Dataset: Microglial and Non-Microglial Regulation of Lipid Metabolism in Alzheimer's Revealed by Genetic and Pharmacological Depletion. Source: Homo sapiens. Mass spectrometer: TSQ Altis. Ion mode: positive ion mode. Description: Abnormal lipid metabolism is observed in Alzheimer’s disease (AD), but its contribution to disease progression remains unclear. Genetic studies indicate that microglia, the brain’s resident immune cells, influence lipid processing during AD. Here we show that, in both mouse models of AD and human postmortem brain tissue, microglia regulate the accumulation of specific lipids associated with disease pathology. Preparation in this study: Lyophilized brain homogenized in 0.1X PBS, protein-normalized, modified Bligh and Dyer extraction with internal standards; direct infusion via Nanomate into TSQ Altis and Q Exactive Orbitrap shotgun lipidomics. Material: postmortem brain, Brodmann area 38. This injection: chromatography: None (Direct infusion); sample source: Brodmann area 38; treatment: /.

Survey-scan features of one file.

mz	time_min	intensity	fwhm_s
303.1	0.69	6.3e5	3
305.1	0.69	6.3e5	3
478.3	0.69	6.2e5	6
425.3	0.69	4.8e5	6
479.2	0.69	4.7e5	3
304.2	0.69	3.9e5	3
335.1	0.69	3.3e5	4
333.2	0.69	2.9e5	3
562.2	0.69	2.4e5	3
216.0	0.69	2.2e5	3
506.3	0.69	2.2e5	3
579.7	0.69	2.1e5	3
437.2	0.69	2.0e5	3
436.3	0.69	1.6e5	4
424.6	0.69	9.8e4	6
321.1	0.71	1.3e6	3
463.2	0.71	5.5e5	3
382.1	0.71	5.2e5	3
251.2	0.71	5.0e5	3
574.2	0.71	4.0e5	3
383.1	0.71	3.2e5	3
253.1	0.71	2.8e5	5
252.1	0.71	2.6e5	3
240.0	0.71	2.4e5	3
574.8	0.71	2.4e5	5
515.3	0.71	2.1e5	3
598.4	0.71	1.9e5	2
334.1	0.71	1.8e5	4
484.3	0.71	1.7e5	4
430.3	0.71	1.5e5	3
320.2	0.71	1.4e5	3
516.3	0.71	1.2e5	3
354.4	0.71	9.6e4	6
349.1	0.72	2.6e6	7
379.2	0.72	2.2e6	3
289.1	0.72	1.9e6	3
267.0	0.72	1.2e6	3
270.1	0.72	8.8e5	3
508.2	0.72	8.7e5	3
271.0	0.72	8.0e5	3
524.4	0.72	3.7e5	4
288.2	0.72	3.5e5	3
451.2	0.72	2.5e5	3
581.3	0.72	2.5e5	3
503.1	0.72	1.2e5	5
412.0	0.72	1.0e5	6
548.2	0.74	1.7e6	3
551.4	0.74	1.5e6	3
295.1	0.74	1.3e6	3
546.3	0.74	1.3e6	3
544.4	0.74	1.2e6	5
277.1	0.74	1.1e6	3
446.2	0.74	8.6e5	4
545.4	0.74	8.1e5	3
206.0	0.74	6.0e5	3
223.0	0.74	3.8e5	3
525.3	0.74	2.2e5	2
326.1	0.74	2.1e5	4
550.6	0.74	2.1e5	5
567.4	0.74	1.8e5	4
294.2	0.74	1.8e5	3
589.2	0.74	1.6e5	5
567.0	0.74	1.5e5	6
345.1	0.74	1.5e5	3
476.7	0.74	1.4e5	5
445.4	0.74	1.1e5	5
543.8	0.74	1.1e5	6
554.0	0.74	9.1e4	7
204.0	0.75	4.5e6	3
385.2	0.75	9.7e5	2
384.2	0.75	5.8e5	3
353.1	0.75	3.8e5	3
406.3	0.75	3.4e5	6
568.3	0.75	2.2e5	5
441.2	0.75	1.7e5	4
593.9	0.75	1.6e5	5
298.1	0.75	1.2e5	2
324.3	0.75	1.1e5	5
305.1	0.76	2.7e6	3
251.1	0.76	1.5e6	3
273.1	0.76	1.3e6	3
469.2	0.76	7.9e5	4
325.1	0.76	4.2e5	2
377.3	0.76	3.2e5	3
272.2	0.76	2.9e5	3
574.1	0.76	2.9e5	3
378.2	0.76	2.6e5	3
519.2	0.76	2.0e5	3
472.2	0.76	1.9e5	4
228.1	0.76	1.9e5	5
428.2	0.76	1.8e5	4
473.2	0.76	1.5e5	5
435.1	0.76	1.3e5	5
555.9	0.76	1.2e5	3
556.6	0.76	1.0e5	7
429.2	0.76	9.8e4	3
268.0	0.78	2.9e6	3
267.1	0.78	1.7e6	3
362.2	0.78	5.9e5	4
477.2	0.78	4.6e5	4
433.1	0.78	3.8e5	4
266.2	0.78	3.6e5	3
413.2	0.78	3.5e5	5
478.2	0.78	3.5e5	3
407.1	0.78	3.4e5	4
476.2	0.78	3.1e5	6
586.3	0.78	1.9e5	5
507.2	0.78	1.0e5	5
549.3	0.78	9.3e4	10
206.0	0.79	1.5e6	3
355.2	0.79	1.1e6	3
207.0	0.79	6.0e5	3
502.2	0.79	5.0e5	3
558.2	0.79	3.7e5	4
557.4	0.79	3.0e5	4
558.8	0.79	2.9e5	6
210.0	0.79	2.0e5	3
410.1	0.79	2.0e5	5
442.4	0.79	1.5e5	5
501.6	0.79	1.5e5	5
250.1	0.79	1.1e5	5
321.1	0.80	1.5e6	3
363.2	0.80	1.3e6	4
241.0	0.80	1.3e6	3
215.1	0.80	1.1e6	3
361.2	0.80	8.3e5	4
400.1	0.80	6.1e5	4
216.0	0.80	5.5e5	3
343.1	0.80	5.4e5	3
595.4	0.80	4.6e5	4
302.1	0.80	3.8e5	3
360.3	0.80	3.6e5	2
521.4	0.80	3.5e5	4
505.3	0.80	3.1e5	5
522.3	0.80	2.8e5	4
458.1	0.80	2.0e5	2
540.2	0.80	1.8e5	6
554.1	0.80	1.3e5	3
585.4	0.80	1.1e5	6
295.1	0.82	2.9e6	3
296.0	0.82	1.3e6	3
544.3	0.82	8.7e5	5
353.1	0.82	6.1e5	3
297.1	0.82	6.0e5	3
322.1	0.82	6.0e5	3
382.2	0.82	4.2e5	4
221.1	0.82	3.9e5	3
543.3	0.82	3.5e5	4
247.1	0.82	3.5e5	3
510.2	0.82	3.4e5	3
471.2	0.82	3.3e5	3
323.1	0.82	3.2e5	3
509.3	0.82	2.8e5	4
383.1	0.82	2.3e5	3
590.5	0.82	1.9e5	6
412.9	0.82	1.7e5	5
341.2	0.82	1.5e5	3
490.4	0.82	1.4e5	3
520.2	0.82	1.4e5	6
248.0	0.82	1.2e5	3
352.3	0.82	1.2e5	6
593.1	0.82	1.2e5	4
412.3	0.82	1.2e5	5
574.8	0.82	1.2e5	3
255.1	0.82	1.1e5	5
204.0	0.83	3.6e6	6
305.1	0.83	2.4e6	3
416.2	0.83	5.9e5	6
230.1	0.83	5.0e5	3
597.4	0.83	3.9e5	5
419.2	0.83	3.7e5	3
272.1	0.83	2.9e5	3
493.2	0.83	1.6e5	5
441.3	0.83	1.5e5	3
491.2	0.83	1.3e5	2
432.2	0.83	1.2e5	5
492.3	0.83	1.1e5	3
494.3	0.83	9.7e4	3
440.3	0.83	9.4e4	4
235.0	0.84	1.3e6	3
205.0	0.84	9.6e5	4
331.1	0.84	8.1e5	3
205.9	0.84	7.2e5	3
333.1	0.84	5.8e5	3
398.3	0.84	5.6e5	6
469.2	0.84	4.6e5	4
332.2	0.84	4.2e5	2
588.4	0.84	3.7e5	4
445.2	0.84	3.4e5	5
427.3	0.84	3.0e5	5
283.1	0.84	3.0e5	3
335.1	0.84	2.4e5	5
428.1	0.84	2.3e5	5
536.0	0.84	2.0e5	6
514.0	0.84	1.8e5	4
468.5	0.84	1.6e5	6
365.1	0.86	2.7e7	3
364.3	0.86	8.4e5	4
281.1	0.86	6.4e5	5
375.2	0.86	5.2e5	3
259.0	0.86	5.0e5	3
385.4	0.86	4.3e5	3
532.3	0.86	3.7e5	5
393.2	0.86	3.4e5	3
377.2	0.86	3.2e5	3
369.2	0.86	3.0e5	3
555.3	0.86	2.8e5	4
389.1	0.86	2.6e5	3
556.2	0.86	2.3e5	6
388.2	0.86	2.2e5	4
496.3	0.86	2.1e5	3
300.1	0.86	1.9e5	2
391.2	0.86	1.8e5	4
531.3	0.86	1.7e5	3
539.4	0.86	1.6e5	3
530.5	0.86	1.3e5	3
402.4	0.86	1.1e5	2
202.1	0.86	1.1e5	6
293.1	0.87	8.4e5	3
273.1	0.87	6.3e5	7
580.5	0.87	5.3e5	2
446.2	0.87	5.1e5	3
581.3	0.87	4.6e5	6
360.2	0.87	3.4e5	3
409.4	0.87	3.3e5	4
357.1	0.87	3.2e5	4
361.1	0.87	2.6e5	4
341.1	0.87	2.4e5	3
448.3	0.87	1.7e5	5
524.3	0.87	1.7e5	4
447.1	0.87	1.6e5	4
203.1	0.87	1.4e5	3
269.1	0.88	1.1e6	2
274.1	0.88	5.3e5	3
297.2	0.88	5.1e5	3
522.4	0.88	4.4e5	2
298.1	0.88	4.4e5	3
299.1	0.88	3.9e5	3
544.4	0.88	3.7e5	4
353.3	0.88	3.1e5	3
439.2	0.88	2.9e5	5
414.1	0.88	2.8e5	3
484.3	0.88	2.7e5	2
523.2	0.88	2.6e5	4
319.1	0.88	2.5e5	3
354.1	0.88	2.3e5	3
275.0	0.88	2.3e5	3
355.1	0.88	2.1e5	3
318.1	0.88	2.0e5	4
594.4	0.88	1.8e5	3
214.1	0.88	1.3e5	9
534.4	0.88	9.7e4	6
374.4	0.88	8.8e4	5
229.1	0.90	6.8e6	3
225.1	0.90	2.0e6	3
223.0	0.90	1.7e6	3
227.0	0.90	1.5e6	3
596.3	0.90	8.5e5	3
379.2	0.90	8.0e5	7
270.1	0.90	6.0e5	3
271.0	0.90	4.3e5	3
232.0	0.90	2.5e5	5
457.2	0.90	2.2e5	3
222.1	0.90	1.9e5	3
501.4	0.90	1.6e5	6
218.0	0.90	1.5e5	3
459.4	0.90	1.4e5	4
405.3	0.90	1.4e5	3
599.4	0.90	1.3e5	6
552.3	0.91	1.1e6	3
249.1	0.91	1.0e6	6
551.3	0.91	8.4e5	3
582.5	0.91	7.3e5	5
331.1	0.91	5.3e5	2
247.0	0.91	5.3e5	3
282.1	0.91	5.0e5	3
283.0	0.91	4.0e5	3
532.3	0.91	3.5e5	3
487.2	0.91	3.4e5	4
403.2	0.91	3.0e5	7
221.1	0.91	2.4e5	3
423.2	0.91	1.9e5	3
583.9	0.91	1.8e5	6
512.1	0.91	1.7e5	5
248.1	0.91	1.6e5	3
404.2	0.91	1.6e5	3
486.6	0.91	1.3e5	6
550.4	0.91	1.3e5	3
200.2	0.91	1.2e5	3
421.3	0.91	9.7e4	4
285.0	0.92	7.9e5	3
491.2	0.92	5.2e5	4
228.1	0.92	4.6e5	4
323.1	0.92	3.9e5	3
391.2	0.92	3.7e5	3
322.2	0.92	2.8e5	3
560.3	0.92	2.6e5	5
260.0	0.92	2.0e5	3
560.8	0.92	1.5e5	4
427.2	0.92	1.3e5	4
575.1	0.92	1.1e5	5
378.3	0.92	1.1e5	4
570.0	0.92	1.1e5	6
474.0	0.92	1.0e5	3
344.1	0.92	9.5e4	3
257.1	0.94	1.4e6	3
359.1	0.94	7.5e5	3
360.2	0.94	7.2e5	3
357.2	0.94	5.6e5	5
277.1	0.94	5.3e5	4
358.2	0.94	4.6e5	4
276.1	0.94	3.1e5	3
529.1	0.94	2.4e5	3
528.3	0.94	2.3e5	4
399.4	0.94	2.2e5	5
598.3	0.94	2.1e5	5
368.1	0.94	1.5e5	3
477.1	0.94	1.4e5	3
380.2	0.94	1.3e5	5
309.1	0.95	1.1e6	2
434.2	0.95	5.5e5	2
535.2	0.95	5.3e5	4
235.1	0.95	5.1e5	3
308.2	0.95	5.0e5	3
402.2	0.95	4.7e5	5
536.0	0.95	3.4e5	5
241.1	0.95	3.0e5	3
454.3	0.95	2.9e5	6
585.8	0.95	2.6e5	5
319.3	0.95	2.5e5	3
320.1	0.95	2.4e5	3
455.2	0.95	1.8e5	3
242.0	0.96	5.7e5	3
479.3	0.96	5.5e5	5
339.3	0.96	5.5e5	3
340.1	0.96	3.8e5	4
480.2	0.96	3.7e5	3
563.3	0.96	3.5e5	3
307.1	0.96	3.0e5	3
341.1	0.96	2.9e5	3
589.2	0.96	2.5e5	3
460.1	0.96	2.4e5	5
437.2	0.96	2.0e5	3
306.1	0.96	2.0e5	3
488.4	0.96	1.6e5	5
423.2	0.96	1.4e5	3
386.7	0.96	1.4e5	5
459.4	0.96	1.1e5	3
243.0	0.98	1.0e6	2
371.1	0.98	9.2e5	3
538.3	0.98	6.2e5	3
227.0	0.98	4.8e5	3
493.3	0.98	3.9e5	3
375.1	0.98	2.5e5	3
260.1	0.98	2.0e5	3
292.1	0.98	1.6e5	4
373.1	0.98	9.9e4	3
300.1	0.98	9.0e4	3
565.0	0.98	8.7e4	9
370.4	0.98	8.7e4	3
